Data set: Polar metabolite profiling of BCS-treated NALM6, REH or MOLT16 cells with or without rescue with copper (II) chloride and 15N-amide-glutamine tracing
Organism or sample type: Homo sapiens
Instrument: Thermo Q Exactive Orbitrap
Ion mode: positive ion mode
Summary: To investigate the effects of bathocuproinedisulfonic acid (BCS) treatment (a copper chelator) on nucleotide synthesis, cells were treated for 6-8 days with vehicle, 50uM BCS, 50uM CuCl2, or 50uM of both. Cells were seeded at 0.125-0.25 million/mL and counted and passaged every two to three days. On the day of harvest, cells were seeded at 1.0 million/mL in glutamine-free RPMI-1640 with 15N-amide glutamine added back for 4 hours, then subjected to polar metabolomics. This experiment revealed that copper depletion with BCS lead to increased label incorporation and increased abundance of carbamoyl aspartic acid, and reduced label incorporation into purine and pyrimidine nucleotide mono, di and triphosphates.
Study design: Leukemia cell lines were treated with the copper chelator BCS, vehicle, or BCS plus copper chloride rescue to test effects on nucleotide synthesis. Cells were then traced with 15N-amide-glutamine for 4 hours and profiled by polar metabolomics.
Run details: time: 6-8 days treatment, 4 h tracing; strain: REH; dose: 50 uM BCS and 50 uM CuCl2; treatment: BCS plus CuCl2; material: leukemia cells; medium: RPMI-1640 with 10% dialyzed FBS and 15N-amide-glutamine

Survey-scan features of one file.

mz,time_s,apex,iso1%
132.029,620,8.2e5,-
175.024,620,8.0e5,-
215.016,620,7.6e5,-
308.097,620,6.3e5,-
234.060,620,5.7e5,-
410.072,620,5.4e5,-
235.092,620,5.4e5,-
215.066,620,5.3e5,-
211.045,620,4.5e5,-
249.000,620,4.1e5,-
155.045,620,4.1e5,-
235.056,620,3.3e5,-
216.050,620,3.1e5,-
274.055,620,3.0e5,-
144.029,620,2.6e5,-
289.066,620,2.4e5,-
380.098,620,2.4e5,-
433.107,620,1.9e5,-
408.112,620,1.9e5,-
447.097,620,1.8e5,-
379.097,620,1.8e5,-
256.030,620,1.8e5,-
110.057,620,1.8e5,-
450.053,620,1.6e5,-
436.107,620,1.6e5,-
410.128,620,1.6e5,-
381.112,620,1.5e5,-
324.091,622,8.5e5,-
365.067,622,7.0e5,-
451.049,622,6.6e5,-
112.039,622,6.5e5,-
338.118,622,5.8e5,-
360.112,622,5.7e5,-
129.018,622,5.3e5,-
427.086,622,4.3e5,-
301.065,622,3.5e5,-
126.019,622,3.0e5,-
425.053,622,2.9e5,-
353.107,622,2.8e5,-
197.056,622,2.6e5,-
188.056,622,2.4e5,-
432.042,622,2.2e5,-
195.077,622,2.1e5,-
414.059,622,2.0e5,-
420.098,622,1.9e5,-
263.075,622,1.9e5,-
153.066,622,1.8e5,-
177.066,622,1.7e5,-
215.055,622,1.5e5,-
317.096,622,1.5e5,-
300.070,622,1.4e5,-
305.068,622,1.2e5,-
259.055,623,3.1e5,-
262.102,623,3.0e5,-
405.113,623,2.9e5,-
323.107,623,2.8e5,-
162.040,623,2.7e5,-
286.055,623,2.7e5,-
473.031,623,2.2e5,-
249.071,623,2.0e5,-
371.059,623,1.6e5,-
182.045,623,1.5e5,-
270.102,623,1.2e5,-
206.066,625,8.2e5,-
433.038,625,6.1e5,-
351.042,625,5.3e5,-
290.086,625,4.9e5,-
352.086,625,4.9e5,-
173.056,625,4.6e5,-
354.101,625,4.6e5,-
184.082,625,3.2e5,-
236.124,625,3.1e5,-
415.118,625,3.1e5,-
445.097,625,2.8e5,-
140.034,625,2.8e5,-
194.055,625,2.6e5,-
491.090,625,2.4e5,-
142.050,625,2.4e5,-
231.061,625,2.4e5,-
130.054,625,2.1e5,-
394.096,625,1.8e5,-
118.050,625,1.7e5,-
444.043,625,1.7e5,-
449.013,625,1.6e5,-
157.061,625,1.6e5,-
172.024,625,1.6e5,-
234.097,625,1.6e5,-
323.059,625,1.6e5,-
143.034,625,1.5e5,-
395.091,625,1.4e5,-
406.037,625,1.4e5,-
171.113,626,8.3e5,-
351.102,626,6.5e5,-
247.055,626,6.1e5,-
307.076,626,5.6e5,-
232.042,626,5.2e5,-
363.053,626,5.2e5,-
285.071,626,4.4e5,-
305.049,626,3.8e5,-
344.057,626,3.3e5,-
277.065,626,2.8e5,-
394.108,626,2.5e5,-
316.064,626,2.1e5,-
421.108,626,2.0e5,-
245.065,626,1.9e5,-
363.102,626,1.7e5,-
194.085,626,1.6e5,-
409.107,626,1.5e5,-
406.096,626,1.5e5,-
229.022,626,1.4e5,-
449.090,626,1.3e5,-
338.340,626,1.3e5,-
367.004,626,1.2e5,-
233.076,628,8.8e5,-
364.097,628,8.3e5,-
247.092,628,7.9e5,-
260.076,628,7.0e5,-
383.092,628,6.3e5,-
423.016,628,5.5e5,-
185.056,628,5.3e5,-
295.112,628,4.5e5,-
258.060,628,4.5e5,-
358.097,628,4.4e5,-
312.091,628,4.3e5,-
248.123,628,4.0e5,-
401.102,628,3.9e5,-
274.103,628,3.9e5,-
213.087,628,3.9e5,-
348.054,628,3.3e5,-
222.097,628,3.0e5,-
289.054,628,2.9e5,-
113.023,628,2.9e5,-
242.066,628,2.7e5,-
167.045,628,2.5e5,-
154.050,628,2.3e5,-
345.042,628,2.1e5,-
214.032,628,2.1e5,-
189.087,628,2.1e5,-
272.076,628,2.0e5,-
200.056,628,2.0e5,-
129.066,628,1.9e5,-
637.109,628,1.7e5,-
396.112,628,1.6e5,-
243.060,628,1.6e5,-
311.107,628,1.3e5,-
136.040,628,1.3e5,-
272.087,628,1.2e5,-
262.091,628,1.2e5,-
158.045,629,7.3e5,-
273.071,629,5.9e5,-
141.018,629,4.2e5,-
367.096,629,4.0e5,-
169.013,629,3.2e5,-
335.096,629,2.6e5,-
364.086,629,1.5e5,-
128.144,629,1.3e5,-
360.091,629,1.1e5,-
314.049,629,1.1e5,-
246.985,630,7.8e5,-
186.040,630,5.9e5,-
444.078,630,4.1e5,-
449.034,630,3.7e5,-
607.101,630,2.5e5,-
350.118,630,2.5e5,-
426.068,630,2.1e5,-
191.019,630,1.5e5,-
441.035,630,1.3e5,-
288.070,632,6.0e5,-
239.139,632,3.0e5,-
187.021,632,2.3e5,-
439.019,632,1.8e5,-
210.040,632,1.4e5,-
355.096,632,1.2e5,-
418.096,632,9.1e4,-
264.071,633,6.1e5,-
246.060,633,3.0e5,-
461.015,633,2.1e5,-
171.040,633,1.8e5,-
433.330,633,1.1e5,-
245.193,633,1.1e5,-
315.081,633,1.1e5,-
209.003,635,3.3e5,-
261.060,635,1.7e5,-
461.358,635,1.3e5,-
392.081,635,1.2e5,-
167.034,635,1.0e5,-
128.071,635,8.7e4,-
277.102,636,5.3e5,-
333.104,636,2.3e5,-
183.040,636,1.1e5,-
96.044,636,1.0e5,-
292.102,636,9.7e4,-
172.142,636,7.0e4,-
359.069,638,3.2e5,-
201.051,638,3.2e5,-
248.087,638,2.1e5,-
243.026,638,1.6e5,-
329.047,638,1.4e5,-
287.039,638,1.1e5,-
200.184,638,1.0e5,-
206.114,638,8.8e4,-
230.175,638,6.8e4,-
371.128,639,7.1e5,15
347.058,639,3.7e5,-
475.095,639,2.9e5,28
166.066,639,1.9e5,-
234.077,639,1.2e5,-
433.094,639,1.1e5,-
75.100,639,8.4e4,-
481.130,639,8.0e4,-
335.072,641,4.3e5,-
375.088,641,2.2e5,-
283.018,641,1.7e5,-
123.100,641,1.0e5,-
358.075,641,8.9e4,-
317.047,642,1.7e5,-
626.116,642,1.4e5,-
357.054,642,9.8e4,-
134.027,642,9.7e4,-
431.078,642,8.4e4,-
289.247,642,8.2e4,-
340.026,642,8.0e4,-
198.040,642,6.9e4,-
295.076,644,3.6e5,-
390.102,644,2.2e5,-
245.056,644,1.8e5,-
708.507,644,7.6e4,-
247.092,645,8.3e5,-
319.076,645,8.3e5,14
258.109,645,8.2e5,-
251.087,645,7.2e5,-
428.082,645,7.0e5,-
446.093,645,4.9e5,-
147.077,645,3.7e5,-
116.071,645,3.3e5,-
292.113,645,2.4e5,-
112.087,645,1.8e5,-
132.102,645,1.3e5,-
237.108,645,1.3e5,-
190.108,645,1.3e5,-
146.165,645,1.2e5,-
184.082,645,1.1e5,-
95.060,647,2.4e5,-
306.081,648,5.4e5,10
203.053,648,8.8e4,-
598.000,650,6.8e5,24
360.054,650,2.6e5,-
385.026,650,2.4e5,-
289.066,650,2.4e5,-
104.107,651,4.9e5,-
150.998,651,1.9e5,-
602.956,651,1.1e5,-
430.107,651,9.5e4,-
448.106,651,9.4e4,-
391.035,651,9.1e4,-
261.021,651,8.5e4,-
464.234,651,8.3e4,-
342.042,653,2.5e5,-
346.075,653,1.7e5,-
392.128,653,9.9e4,-
299.036,654,1.5e5,-
322.112,654,1.2e5,-
276.154,654,7.2e4,-
362.068,656,4.0e5,-
273.036,656,3.8e5,-
161.056,656,1.2e5,-
158.165,656,1.1e5,-
512.161,656,1.1e5,-
484.129,657,5.3e5,19
313.028,657,1.5e5,-
467.100,657,1.3e5,-
281.037,657,1.2e5,-
274.103,657,9.5e4,-
318.080,659,5.6e5,-
389.080,659,3.1e5,-
385.037,659,2.0e5,-
385.086,659,1.4e5,-
243.061,659,1.0e5,-
297.134,659,8.1e4,-
175.090,659,6.8e4,-
261.071,660,7.8e5,10
318.092,660,2.5e5,-
277.054,660,1.5e5,-
288.082,660,1.1e5,-
323.079,660,1.0e5,-
482.997,660,9.7e4,-
288.060,660,9.4e4,-
236.076,662,5.9e5,-
259.055,662,2.1e5,-
376.097,662,1.3e5,-
380.081,662,1.1e5,-
167.034,662,8.3e4,-
469.000,662,7.8e4,-
380.118,662,6.7e4,-
349.086,663,5.1e5,-
282.081,663,3.5e5,-
274.055,663,3.3e5,-
590.041,663,2.5e5,-
424.108,663,1.9e5,-
200.056,663,1.1e5,-
305.068,663,1.0e5,-
403.097,663,9.0e4,-
216.050,663,8.3e4,-
113.023,663,8.2e4,-
172.142,663,8.0e4,-
281.139,663,7.1e4,-
481.130,663,6.8e4,-
344.096,663,6.8e4,-
313.066,664,5.8e5,17
331.076,664,4.0e5,-
310.076,664,3.3e5,-
448.120,664,2.8e5,-
292.065,664,2.3e5,-
333.093,664,1.2e5,-
379.096,664,1.2e5,-
229.199,664,1.0e5,-
388.086,664,8.0e4,-
182.045,664,7.7e4,-
366.101,666,6.0e5,-
334.076,666,5.5e5,-
338.071,666,4.3e5,-
180.051,666,4.0e5,-
275.039,666,3.9e5,-
236.124,666,2.9e5,-
222.061,666,2.5e5,-
422.035,666,2.3e5,-
286.055,666,1.8e5,-
191.019,666,1.7e5,-
479.114,666,1.6e5,-
426.068,666,1.3e5,-
443.066,666,1.3e5,-
336.103,666,1.2e5,-
233.015,666,1.1e5,-
137.071,666,1.0e5,-
97.027,666,9.4e4,-
216.018,666,9.3e4,-
589.043,666,9.3e4,-
436.107,666,9.0e4,-
97.991,666,8.5e4,-
259.044,666,8.5e4,-
414.058,666,8.3e4,-
476.033,666,8.1e4,-
305.060,666,8.0e4,-
321.064,666,7.4e4,-
172.061,666,6.9e4,-
304.065,667,8.6e5,-
405.008,667,7.6e5,-
584.088,667,6.8e5,-
423.032,667,5.1e5,-
533.965,667,4.1e5,-
589.009,667,4.1e5,27
232.014,667,3.8e5,-
252.071,667,2.7e5,-
574.990,667,2.3e5,-
746.097,667,2.1e5,-
547.000,667,1.6e5,-
335.059,667,1.6e5,-
97.029,667,1.6e5,-
139.018,667,1.5e5,-
568.058,667,1.3e5,-
454.997,667,1.2e5,-
81.999,667,9.3e4,-
407.128,667,7.7e4,-
125.000,667,6.7e4,-
303.081,669,4.6e5,-
761.965,669,2.5e5,-
261.060,669,1.6e5,-
422.092,669,1.6e5,-
627.946,669,1.2e5,-
548.995,669,1.2e5,-
302.049,669,1.1e5,-
553.945,669,1.0e5,-
439.019,669,1.0e5,-
137.059,669,9.5e4,-
290.240,669,9.1e4,-
760.971,669,8.8e4,-
311.107,669,8.4e4,-
178.123,669,8.1e4,-
760.578,669,7.6e4,-
418.096,669,7.0e4,-
370.096,670,2.1e5,-
461.103,670,1.8e5,-
441.065,670,1.7e5,-
551.954,670,1.5e5,-
268.066,670,1.5e5,-
348.091,670,1.5e5,-
376.086,670,1.4e5,-
476.101,670,1.3e5,-
753.965,670,1.3e5,-
755.959,670,1.0e5,-
629.940,670,9.4e4,-
186.040,670,8.8e4,-
279.070,670,8.7e4,-
219.057,670,8.1e4,-
442.062,672,7.2e5,-
314.107,672,4.9e5,-
428.035,672,3.1e5,-
430.029,672,2.0e5,-
200.041,672,1.7e5,-
318.044,672,1.1e5,-
